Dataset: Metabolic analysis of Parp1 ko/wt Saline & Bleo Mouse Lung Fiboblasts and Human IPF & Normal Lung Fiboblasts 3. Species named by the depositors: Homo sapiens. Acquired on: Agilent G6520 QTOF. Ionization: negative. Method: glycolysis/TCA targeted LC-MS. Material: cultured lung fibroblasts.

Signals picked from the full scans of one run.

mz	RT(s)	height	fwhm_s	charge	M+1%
152.931	2071	5.2e2	17	-	-
417.072	2072	8.6e2	35	-	-
725.515	2072	5.6e2	40	-	-
314.908	2073	5.2e2	28	-	-
436.085	2073	4.9e2	7	-	-
129.092	2074	7.8e2	50	-	-
449.099	2074	6.6e2	28	-	-
422.994	2074	4.6e2	28	-	-
151.054	2075	8.4e2	18	-	-
249.977	2075	5.1e2	17	-	-
709.934	2075	4.8e2	8	-	-
211.063	2075	4.7e2	15	-	-
183.004	2076	5.6e2	29	-	-
345.084	2076	5.5e2	29	-	-
325.020	2077	5.5e2	6	-	-
388.818	2077	4.5e2	6	-	-
274.051	2078	9.1e2	35	-	-
336.897	2078	6.8e2	5	-	-
380.995	2078	6.2e2	14	-	-
858.974	2078	4.5e2	22	-	-
173.957	2079	7.9e2	21	-	-
608.101	2079	4.8e2	11	-	-
1007.992	2081	8.9e2	19	-	-
305.023	2081	7.2e2	13	-	-
303.232	2081	6.8e2	11	-	-
199.169	2081	6.8e2	33	-	-
984.995	2081	5.6e2	10	-	-
265.149	2081	4.8e2	17	-	-
387.019	2083	6.3e2	16	-	-
249.972	2083	5.9e2	15	-	-
960.980	2083	4.8e2	42	-	-
225.083	2083	4.8e2	6	-	-
989.011	2083	4.7e2	18	-	-
1036.063	2083	4.7e2	15	-	-
136.891	2084	6.5e2	22	-	-
336.895	2084	5.4e2	6	-	-
262.066	2085	6.9e2	13	-	-
866.999	2085	5.9e2	11	-	-
347.008	2085	5.3e2	6	-	-
325.014	2086	6.1e2	7	-	-
840.004	2087	4.6e2	40	-	-
271.083	2088	6.5e2	27	-	-
345.086	2088	6.2e2	8	-	-
286.102	2088	4.8e2	25	-	-
603.956	2089	9.3e2	24	-	-
481.961	2089	5.6e2	36	-	-
387.011	2089	4.9e2	9	-	-
305.251	2089	4.8e2	10	-	-
257.926	2090	5.9e2	17	-	-
209.933	2091	5.7e2	30	-	-
340.994	2091	5.2e2	7	-	-
469.946	2091	4.9e2	17	-	-
269.244	2092	7.3e2	88	-	-
279.231	2096	5.2e2	18	-	-
